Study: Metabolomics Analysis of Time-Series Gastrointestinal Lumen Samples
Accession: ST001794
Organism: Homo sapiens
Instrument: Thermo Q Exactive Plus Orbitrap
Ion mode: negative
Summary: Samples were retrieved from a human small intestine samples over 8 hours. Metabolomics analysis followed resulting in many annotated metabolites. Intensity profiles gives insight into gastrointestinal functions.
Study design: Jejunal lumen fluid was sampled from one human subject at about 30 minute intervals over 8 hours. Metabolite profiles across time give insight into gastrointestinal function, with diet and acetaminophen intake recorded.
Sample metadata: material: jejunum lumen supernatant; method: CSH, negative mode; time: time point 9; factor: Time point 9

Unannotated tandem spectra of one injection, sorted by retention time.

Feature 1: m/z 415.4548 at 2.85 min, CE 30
(151.9662,10000)
(171.1565,7900)
(202.9288,8794)
(218.1004,8174)

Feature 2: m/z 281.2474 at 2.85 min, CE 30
(70.3098,116)
(281.2474,10000)

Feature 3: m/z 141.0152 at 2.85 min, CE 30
(79.3225,6543)
(84.8225,10000)
(98.4107,7036)

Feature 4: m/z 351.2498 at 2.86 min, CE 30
(269.2475,10000)
(351.2509,1946)

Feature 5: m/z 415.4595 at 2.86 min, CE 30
(160.3521,1855)
(197.8490,10000)
(202.5974,1722)
(220.9789,1638)
(254.9124,1741)

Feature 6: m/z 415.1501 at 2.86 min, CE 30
(71.0359,5601)
(119.4370,5239)
(134.2201,5957)
(201.2879,10000)
(206.6981,6338)

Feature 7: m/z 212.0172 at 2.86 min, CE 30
(92.0490,3765)
(136.0419,2513)
(140.9998,3480)
(146.0960,5062)
(148.1115,10000)
(156.0107,2660)

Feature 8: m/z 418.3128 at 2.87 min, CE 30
(135.2747,6948)
(201.8012,10000)
(275.5468,6587)

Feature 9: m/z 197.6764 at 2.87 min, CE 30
(77.1932,4671)
(132.0803,6682)
(134.0959,10000)

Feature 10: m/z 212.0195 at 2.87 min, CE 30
(92.0490,3066)
(134.0260,510)
(136.0422,2137)
(140.9998,3027)
(146.0958,4237)
(148.1115,10000)
(156.0109,1928)

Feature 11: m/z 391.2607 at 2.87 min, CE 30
(104.1948,4519)
(302.4473,5303)
(304.2148,10000)
(331.2668,7017)

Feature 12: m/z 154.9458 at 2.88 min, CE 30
(154.9457,10000)
(155.0359,80)

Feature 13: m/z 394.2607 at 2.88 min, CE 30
(124.2148,6787)
(201.2673,8877)
(201.2851,10000)
(206.5388,6611)

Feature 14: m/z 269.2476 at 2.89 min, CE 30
(269.1767,63)
(269.2476,10000)
(269.3391,51)

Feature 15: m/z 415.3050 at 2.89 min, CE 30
(199.4950,10000)
(199.5131,7441)
(220.6299,4951)
(304.2063,6294)
(388.2422,6157)

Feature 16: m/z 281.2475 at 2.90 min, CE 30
(70.3100,125)
(281.2474,10000)

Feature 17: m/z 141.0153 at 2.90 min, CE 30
(98.0229,10000)

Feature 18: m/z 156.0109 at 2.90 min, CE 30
(78.9720,157)
(79.9794,432)
(85.0578,91)
(92.0489,5000)
(153.9408,121)
(156.0109,10000)

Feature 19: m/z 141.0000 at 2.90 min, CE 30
(72.0067,7734)
(79.9946,8767)
(81.9614,10000)
(123.1098,8974)
(138.9331,8903)
(139.1071,8354)

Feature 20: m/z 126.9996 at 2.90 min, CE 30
(70.1811,8578)
(71.8778,8077)
(73.2817,10000)
(80.7408,9471)
(84.6624,8938)
(119.9655,8961)

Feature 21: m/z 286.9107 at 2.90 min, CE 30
(75.4028,147)
(83.6086,130)
(106.0126,144)
(214.9129,604)
(225.4395,146)
(232.9234,10000)
(246.5522,146)

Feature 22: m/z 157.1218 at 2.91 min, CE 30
(93.0522,512)
(96.9747,243)
(98.9377,958)
(113.0953,347)
(113.9245,4011)
(157.1217,10000)

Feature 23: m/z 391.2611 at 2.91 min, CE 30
(164.7447,1423)
(201.2704,2128)
(201.2884,1726)
(331.2666,10000)

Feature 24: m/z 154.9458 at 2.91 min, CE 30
(72.9914,118)
(90.9469,62)
(136.9354,72)
(154.9457,10000)

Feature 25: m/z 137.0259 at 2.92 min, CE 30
(76.9684,1615)
(94.9790,10000)

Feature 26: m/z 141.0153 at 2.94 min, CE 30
(79.5400,7520)
(128.6592,7642)
(141.0190,10000)

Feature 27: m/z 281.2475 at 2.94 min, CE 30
(70.3100,134)
(281.2474,10000)

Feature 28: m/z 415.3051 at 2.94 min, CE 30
(73.9696,898)
(107.9009,1037)
(154.9452,1030)
(188.7780,946)
(198.0436,1527)
(198.0626,4958)
(314.8734,10000)
(332.8837,2257)
(375.4466,1001)
(378.8633,1819)

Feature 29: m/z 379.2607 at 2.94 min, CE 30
(97.0384,4275)
(146.1563,5298)
(177.0182,4480)
(281.2491,10000)
(283.2631,7192)
(314.8721,7480)

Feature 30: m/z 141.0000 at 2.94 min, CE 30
(80.4093,8829)
(119.5159,10000)
